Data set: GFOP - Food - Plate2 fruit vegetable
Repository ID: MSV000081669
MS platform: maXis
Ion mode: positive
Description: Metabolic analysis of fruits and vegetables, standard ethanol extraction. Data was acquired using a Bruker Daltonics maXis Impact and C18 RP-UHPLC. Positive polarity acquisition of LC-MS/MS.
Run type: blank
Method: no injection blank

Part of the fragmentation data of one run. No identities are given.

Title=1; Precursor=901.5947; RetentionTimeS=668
Product m/z;rel. int.
87.0467;0.023
200.1196;0.025
417.2465;0.017
475.2862;0.025
533.3255;0.023
534.3328;0.016
591.3690;0.031
649.4186;0.025
650.4146;0.019
707.4675;0.024
708.4517;0.016
765.5026;0.028
823.5378;0.018
899.1120;0.017
899.6133;0.017
901.5972;1.000

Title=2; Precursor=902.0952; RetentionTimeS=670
Product m/z;rel. int.
87.0425;0.018
417.2481;0.019
475.2833;0.028
533.3235;0.025
591.3672;0.017
649.4168;0.020
707.4464;0.022
765.4610;0.015
765.5076;0.016
878.6038;0.021
899.1174;0.017
899.6349;0.017
902.0980;1.000

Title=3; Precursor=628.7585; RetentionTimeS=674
Product m/z;rel. int.
628.0732;0.089
628.4164;0.143
628.7578;1.000
629.0920;0.956

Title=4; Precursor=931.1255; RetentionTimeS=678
Product m/z;rel. int.
533.3327;0.028
591.3686;0.028
649.4105;0.027
707.4517;0.020
928.1280;0.017
928.6429;0.034
931.1195;1.000

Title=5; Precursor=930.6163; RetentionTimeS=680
Product m/z;rel. int.
200.1169;0.032
206.1421;0.019
417.2483;0.041
475.2854;0.021
533.3284;0.020
591.3804;0.023
649.4164;0.025
707.4620;0.019
765.5029;0.017
823.5532;0.019
928.1426;0.032
928.6365;0.025
930.6190;1.000

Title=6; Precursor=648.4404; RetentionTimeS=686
Product m/z;rel. int.
337.1068;0.329
438.2996;0.043
648.4410;1.000

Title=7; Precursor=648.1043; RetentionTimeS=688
Product m/z;rel. int.
117.0929;0.022
337.1029;0.145
338.1078;0.023
380.2435;0.037
467.3064;0.028
648.1053;1.000

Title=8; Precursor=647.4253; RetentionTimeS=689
Product m/z;rel. int.
337.1067;0.233
390.2622;0.054
632.0858;0.086
632.4248;0.061
632.7547;0.057
647.4232;1.000

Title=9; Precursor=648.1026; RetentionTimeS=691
Product m/z;rel. int.
337.1057;0.094
496.8242;0.018
632.4254;0.054
645.4521;0.018
648.1031;1.000

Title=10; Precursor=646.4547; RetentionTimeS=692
Product m/z;rel. int.
337.1065;1.000
447.2962;0.463
563.3806;0.328
632.0875;0.586
632.7543;0.332
633.0918;0.467

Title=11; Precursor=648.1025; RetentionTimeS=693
Product m/z;rel. int.
337.1076;0.128
338.1105;0.028
417.2451;0.026
475.2910;0.027
583.8916;0.020
591.3701;0.022
632.0862;0.021
632.4210;0.027
648.1003;1.000

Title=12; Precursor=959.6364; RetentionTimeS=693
Product m/z;rel. int.
707.4518;0.028
881.5725;0.028
959.6392;1.000

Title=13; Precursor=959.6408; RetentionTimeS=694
Product m/z;rel. int.
765.5106;0.032
795.5448;0.040
872.5737;0.029
957.1470;0.047
959.6395;1.000

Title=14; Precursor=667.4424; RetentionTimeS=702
Product m/z;rel. int.
417.2532;0.023
533.3260;0.024
651.4283;0.052
651.7775;0.025
652.1071;0.024
652.4155;0.022
667.4465;1.000

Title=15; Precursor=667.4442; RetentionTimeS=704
Product m/z;rel. int.
481.3036;0.020
533.3379;0.029
597.3981;0.022
651.4307;0.047
651.7654;0.022
652.0993;0.027
652.4466;0.042
667.4465;1.000

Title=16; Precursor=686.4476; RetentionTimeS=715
Product m/z;rel. int.
87.0443;0.031
452.7793;0.029
670.7705;0.033
686.4470;1.000

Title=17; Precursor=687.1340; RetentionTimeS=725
Product m/z;rel. int.
342.2184;0.026
685.3766;0.025
685.4377;0.199
687.1348;1.000

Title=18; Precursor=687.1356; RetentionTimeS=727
Product m/z;rel. int.
409.2609;0.027
685.4324;0.184
687.1348;1.000

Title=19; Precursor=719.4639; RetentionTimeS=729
Product m/z;rel. int.
148.9986;0.415
170.9822;0.074
299.1940;0.059
301.2104;0.189
441.2428;0.083
443.2539;0.194
444.2577;0.058
463.2134;0.100
465.2334;0.296
466.2473;0.057
563.3701;0.078
575.5033;0.209
577.5125;0.080
595.4783;0.144
596.4710;0.054
597.4875;0.270
598.4875;0.063
719.4569;1.000

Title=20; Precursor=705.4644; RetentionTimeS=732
Product m/z;rel. int.
577.5115;0.109
690.1281;0.064
690.7880;0.062
691.1217;0.053
705.4627;1.000

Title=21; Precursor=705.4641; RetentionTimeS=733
Product m/z;rel. int.
87.0447;0.041
417.2464;0.035
423.2719;0.049
510.3226;0.043
577.5204;0.065
690.1225;0.054
690.7834;0.041
705.4623;1.000

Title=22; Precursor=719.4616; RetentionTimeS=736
Product m/z;rel. int.
148.9967;0.323
170.9801;0.086
299.1957;0.076
301.2118;0.276
443.2548;0.138
463.2154;0.103
465.2383;0.203
467.2496;0.060
575.5054;0.197
577.5201;0.069
595.4743;0.100
597.4839;0.164
719.4584;1.000

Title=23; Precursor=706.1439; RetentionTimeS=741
Product m/z;rel. int.
438.2849;0.064
706.1451;1.000

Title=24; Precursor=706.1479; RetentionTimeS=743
Product m/z;rel. int.
578.5175;0.054
706.1461;1.000

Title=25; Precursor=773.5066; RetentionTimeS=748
Product m/z;rel. int.
148.9983;0.061
170.9748;0.053
325.2128;0.063
329.2458;0.068
467.2514;0.057
468.2603;0.047
489.2264;0.079
493.2707;0.036
771.4888;0.206
773.5045;1.000

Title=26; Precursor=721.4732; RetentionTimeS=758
Product m/z;rel. int.
148.9982;0.464
167.0071;0.056
170.9794;0.110
299.1956;0.063
301.2088;0.161
441.2387;0.072
443.2593;0.105
463.2151;0.103
465.2422;0.102
575.5038;0.094
577.5233;0.108
597.4836;0.193
598.4883;0.046
599.5019;0.146
600.5083;0.044
709.4721;0.045
719.4611;0.711
721.4755;1.000

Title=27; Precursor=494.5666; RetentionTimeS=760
Product m/z;rel. int.
491.2998;0.074
492.2971;0.063
494.5663;1.000

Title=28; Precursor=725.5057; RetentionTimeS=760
Product m/z;rel. int.
148.9976;1.000
443.2557;0.092
444.2556;0.066
466.2429;0.068
575.5056;0.186
577.5085;0.078
578.5242;0.072
597.4863;0.369
598.4820;0.089
599.5031;0.231
600.4996;0.074
603.5411;0.065
685.4341;0.163
721.4744;0.076
722.4775;0.492
723.4953;0.535
723.6180;0.074
725.4980;0.737

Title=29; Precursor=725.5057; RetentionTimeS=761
Product m/z;rel. int.
148.9972;1.000
443.2509;0.087
465.2418;0.071
466.2354;0.064
575.4984;0.126
576.5184;0.055
577.5211;0.160
578.5221;0.093
597.4812;0.280
598.4847;0.122
599.4980;0.218
600.4995;0.119
685.4393;0.071
721.4695;0.076
722.4774;0.475
723.4896;0.398
723.5948;0.101
725.4963;0.730

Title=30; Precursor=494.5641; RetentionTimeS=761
Product m/z;rel. int.
491.2915;0.117
492.2968;0.057
494.5668;1.000

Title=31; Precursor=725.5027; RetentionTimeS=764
Product m/z;rel. int.
148.9980;0.699
167.0085;0.111
467.2547;0.077
469.2661;0.070
575.5120;0.152
576.4963;0.074
577.5188;0.166
597.4863;0.318
598.4874;0.107
599.5021;0.195
600.5031;0.109
603.5345;0.057
721.4731;0.102
722.4377;0.101
722.4821;0.463
723.4900;0.502
723.5990;0.096
725.4963;1.000

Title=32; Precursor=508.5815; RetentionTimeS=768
Product m/z;rel. int.
85.0991;0.011
256.3002;0.020
508.5818;1.000

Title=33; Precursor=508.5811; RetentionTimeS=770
Product m/z;rel. int.
270.3085;0.016
508.5810;1.000

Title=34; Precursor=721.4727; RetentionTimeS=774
Product m/z;rel. int.
148.9976;0.496
170.9797;0.076
299.1946;0.075
301.2103;0.144
302.2193;0.042
441.2335;0.085
443.2499;0.140
463.2225;0.094
465.2371;0.106
466.2305;0.080
575.5054;0.130
577.5064;0.057
595.4687;0.057
597.4810;0.156
598.4942;0.082
599.5014;0.094
719.4575;0.627
721.4761;1.000

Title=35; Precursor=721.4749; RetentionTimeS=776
Product m/z;rel. int.
148.9959;0.639
170.9802;0.201
211.0102;0.059
299.1942;0.131
301.2094;0.193
441.2343;0.045
443.2528;0.270
444.2608;0.065
463.2195;0.102
465.2352;0.255
575.5034;0.115
577.5322;0.097
595.4780;0.079
597.4888;0.217
598.4898;0.109
599.4993;0.108
719.4580;0.771
721.4730;1.000

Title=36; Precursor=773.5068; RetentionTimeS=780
Product m/z;rel. int.
148.9991;0.048
170.9783;0.034
329.2437;0.058
467.2541;0.058
489.2299;0.091
493.2586;0.036
651.5334;0.042
770.4585;0.036
771.4915;0.180
773.5045;1.000
